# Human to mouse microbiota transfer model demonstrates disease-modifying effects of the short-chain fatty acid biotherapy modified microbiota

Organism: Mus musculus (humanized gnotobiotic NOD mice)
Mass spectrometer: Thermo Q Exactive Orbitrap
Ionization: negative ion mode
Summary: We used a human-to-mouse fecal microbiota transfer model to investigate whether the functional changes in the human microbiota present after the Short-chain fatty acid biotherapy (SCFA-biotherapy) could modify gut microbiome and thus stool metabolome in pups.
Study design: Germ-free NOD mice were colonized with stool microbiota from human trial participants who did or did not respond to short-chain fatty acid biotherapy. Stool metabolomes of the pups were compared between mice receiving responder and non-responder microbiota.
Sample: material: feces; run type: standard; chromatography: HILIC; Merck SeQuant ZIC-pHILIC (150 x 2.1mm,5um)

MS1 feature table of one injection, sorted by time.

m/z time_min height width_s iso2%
187.0975 6.78 5.2e4 18 -
132.9293 6.78 4.9e4 25 -
248.8946 6.78 4.6e4 7 -
534.2556 6.78 4.3e4 62 -
243.1599 6.78 3.7e4 5 -
237.1113 6.78 3.7e4 12 -
411.2734 6.78 3.5e4 7 -
215.0924 6.78 3.4e4 12 -
224.1654 6.78 3.4e4 7 -
134.0233 6.78 3.3e4 9 -
87.0086 6.78 3.0e4 29 -
405.2390 6.79 5.5e4 8 -
99.0450 6.79 5.1e4 13 -
288.8858 6.79 3.8e4 14 -
199.0613 6.79 3.5e4 15 -
162.0194 6.79 3.4e4 6 -
257.2392 6.79 3.2e4 48 -
201.0340 6.79 3.1e4 8 -
121.0485 6.81 6.1e4 7 -
352.1401 6.81 5.8e4 8 -
309.1719 6.81 5.3e4 36 -
401.8706 6.81 4.9e4 15 -
532.2579 6.81 4.3e4 22 -
277.1809 6.81 3.7e4 33 -
326.8514 6.81 3.5e4 12 -
269.2485 6.82 3.3e4 9 -
734.7336 6.84 3.5e4 8 -
840.6975 6.84 3.3e4 6 -
291.8953 6.86 7.0e4 14 -
397.8598 6.87 3.5e4 13 -
238.9130 6.87 3.2e4 11 -
311.8920 6.87 3.2e4 11 -
462.8682 6.89 3.2e4 9 -
364.8732 6.89 3.1e4 6 -
152.0352 6.90 6.6e4 10 -
241.0649 6.93 5.5e4 11 -
247.1087 6.95 7.5e4 12 -
590.8126 6.95 3.2e4 14 -
229.0979 6.97 5.3e4 13 -
105.0555 6.98 8.3e4 7 -
285.0406 6.98 6.6e4 29 -
151.0398 7.00 1.1e5 21 -
146.5330 7.00 3.6e4 11 -
237.0892 7.01 4.3e4 20 -
186.1134 7.03 1.3e5 14 -
214.8327 7.03 7.0e4 60 -
203.0491 7.06 8.4e4 10 -
681.9783 7.06 5.8e4 19 -
360.0290 7.06 4.2e4 11 -
591.9880 7.06 3.7e4 7 -
487.2701 7.06 3.5e4 7 -
659.9984 7.06 3.3e4 6 -
536.2922 7.08 1.2e5 21 -
153.0799 7.08 1.0e5 13 -
449.0459 7.08 7.0e4 20 -
360.0481 7.08 4.1e4 10 -
188.9308 7.08 3.4e4 7 -
207.1389 7.08 3.1e4 12 -
492.0329 7.09 1.1e5 22 -
508.0003 7.09 5.8e4 22 -
111.0756 7.09 4.9e4 14 -
236.0653 7.09 4.7e4 5 -
434.1975 7.09 4.2e4 11 -
174.0645 7.11 1.4e5 14 -
188.0595 7.11 7.1e4 10 -
442.0260 7.11 5.1e4 19 -
491.1300 7.11 5.0e4 20 -
517.3321 7.11 4.4e4 20 -
563.2219 7.12 1.5e5 15 -
99.0086 7.12 1.1e5 16 -
280.0729 7.12 1.1e5 17 -
95.9801 7.12 1.0e5 131 -
424.0246 7.12 9.7e4 18 -
280.1573 7.12 6.3e4 11 -
599.1690 7.12 5.1e4 14 -
451.2951 7.12 4.5e4 16 -
327.1129 7.12 4.5e4 12 -
155.0463 7.12 3.4e4 9 -
470.0519 7.14 1.2e5 13 -
490.3056 7.14 1.0e5 22 -
569.2020 7.14 1.0e5 12 -
714.4753 7.14 9.3e4 18 -
715.4710 7.14 8.8e4 15 -
683.1531 7.14 7.0e4 10 -
689.1628 7.14 6.1e4 13 -
402.0416 7.14 5.9e4 18 -
711.1431 7.14 5.9e4 17 -
621.1485 7.14 5.8e4 14 -
285.0978 7.14 4.6e4 12 -
538.2907 7.14 3.9e4 24 -
795.1233 7.14 3.7e4 10 -
92.0653 7.14 3.5e4 15 -
433.1947 7.15 1.5e5 12 -
131.0348 7.15 1.3e5 26 -
491.1919 7.15 1.3e5 9 -
533.2526 7.15 1.2e5 103 -
144.0314 7.15 1.1e5 11 -
380.0606 7.15 8.2e4 18 -
619.9788 7.15 6.4e4 20 -
469.1478 7.15 5.9e4 10 -
362.0284 7.15 5.8e4 22 -
124.0013 7.15 5.0e4 12 -
386.1815 7.15 4.2e4 11 -
513.1740 7.17 7.2e4 18 -
464.0168 7.17 6.7e4 21 -
751.1614 7.17 5.1e4 19 -
733.1267 7.17 5.0e4 10 -
297.2434 7.17 3.5e4 24 -
619.1374 7.17 3.3e4 23 -
111.0199 7.17 3.2e4 23 -
163.0621 7.18 1.3e5 6 -
117.0202 7.18 1.3e5 15 -
132.0564 7.18 1.2e5 5 -
336.0623 7.18 1.1e5 18 -
170.0449 7.18 9.8e4 17 -
136.0514 7.18 9.0e4 5 -
145.0511 7.18 8.9e4 12 -
773.1431 7.18 7.9e4 14 -
280.0800 7.18 7.6e4 11 -
366.0631 7.18 6.9e4 17 -
134.0361 7.18 6.7e4 12 -
92.0252 7.18 6.4e4 9 -
515.0165 7.18 6.3e4 10 -
529.9882 7.18 6.2e4 19 -
173.0453 7.18 5.7e4 20 -
835.1455 7.18 5.6e4 4 -
187.0611 7.18 5.2e4 24 -
91.0300 7.18 5.1e4 12 -
450.2103 7.18 4.9e4 8 -
135.9708 7.18 4.6e4 31 -
110.0246 7.18 3.8e4 43 -
535.9970 7.20 9.3e4 20 -
387.0659 7.20 7.1e4 18 -
360.0299 7.20 7.1e4 5 -
212.8347 7.20 6.5e4 51 -
125.0355 7.20 5.7e4 8 -
451.3608 7.20 4.5e4 9 -
201.0767 7.20 3.8e4 20 -
327.1815 7.20 3.0e4 11 -
338.0637 7.21 8.3e4 15 -
358.0531 7.21 8.0e4 20 -
117.0556 7.21 7.6e4 12 -
576.0148 7.21 7.1e4 21 -
318.0609 7.21 6.1e4 16 -
578.3302 7.21 5.7e4 6 -
761.4619 7.23 9.3e4 14 -
493.0309 7.23 3.8e4 10 -
402.0887 7.23 3.3e4 5 -
298.1897 7.25 8.9e4 80 -
577.3265 7.25 7.9e4 10 -
613.9648 7.25 4.9e4 10 -
107.9340 7.25 4.3e4 30 -
152.0719 7.25 4.2e4 15 -
345.1054 7.25 4.1e4 20 -
386.2374 7.25 3.7e4 20 -
763.4560 7.26 3.0e4 5 -
597.9963 7.29 6.5e4 23 -
659.9967 7.29 3.7e4 5 -
148.0841 7.32 1.1e5 5 -
122.0326 7.34 3.6e4 8 -
127.0398 7.34 3.1e4 10 -
107.0361 7.35 8.2e4 5 -
100.9884 7.35 4.7e4 18 -
121.0518 7.35 4.2e4 8 -
372.8780 7.39 3.4e4 68 -
131.0713 7.39 3.2e4 21 -
313.9089 7.45 4.8e4 40 -
336.9001 7.48 3.3e4 11 -
290.0292 7.50 5.3e4 72 -
145.0870 7.50 4.2e4 37 -
153.0306 7.50 3.9e4 18 -
198.9544 7.50 3.2e4 40 -
556.7925 7.55 3.1e4 26 -
484.8502 7.58 1.4e5 65 -
379.8809 7.58 4.8e4 68 -
590.8124 7.58 4.3e4 64 -
505.9908 7.58 3.0e4 56 -
378.8863 7.59 9.0e4 64 -
462.8682 7.59 4.2e4 62 -
100.9921 7.59 3.0e4 30 -
170.1015 7.61 4.2e4 77 -
106.9905 7.63 3.0e4 10 -
250.9396 7.64 4.0e4 66 -
611.9544 7.64 3.3e4 47 -
286.8905 7.67 4.3e4 46 -
185.9632 7.67 3.2e4 38 -
189.9427 7.69 3.8e4 72 -
298.6914 7.69 3.4e4 52 -
440.8866 7.71 7.2e4 60 -
288.8976 7.71 3.6e4 44 -
168.9993 7.74 1.3e5 13 -
182.9232 7.75 3.2e4 72 -
160.0250 7.79 7.0e4 14 -
408.8544 7.82 6.5e4 54 -
356.9038 7.85 8.8e4 78 -
122.0247 7.85 3.5e4 25 -
273.9167 7.87 3.6e4 67 -
668.7637 7.87 3.0e4 33 -
133.9918 7.88 3.4e4 12 -
336.8998 7.90 3.1e4 20 -
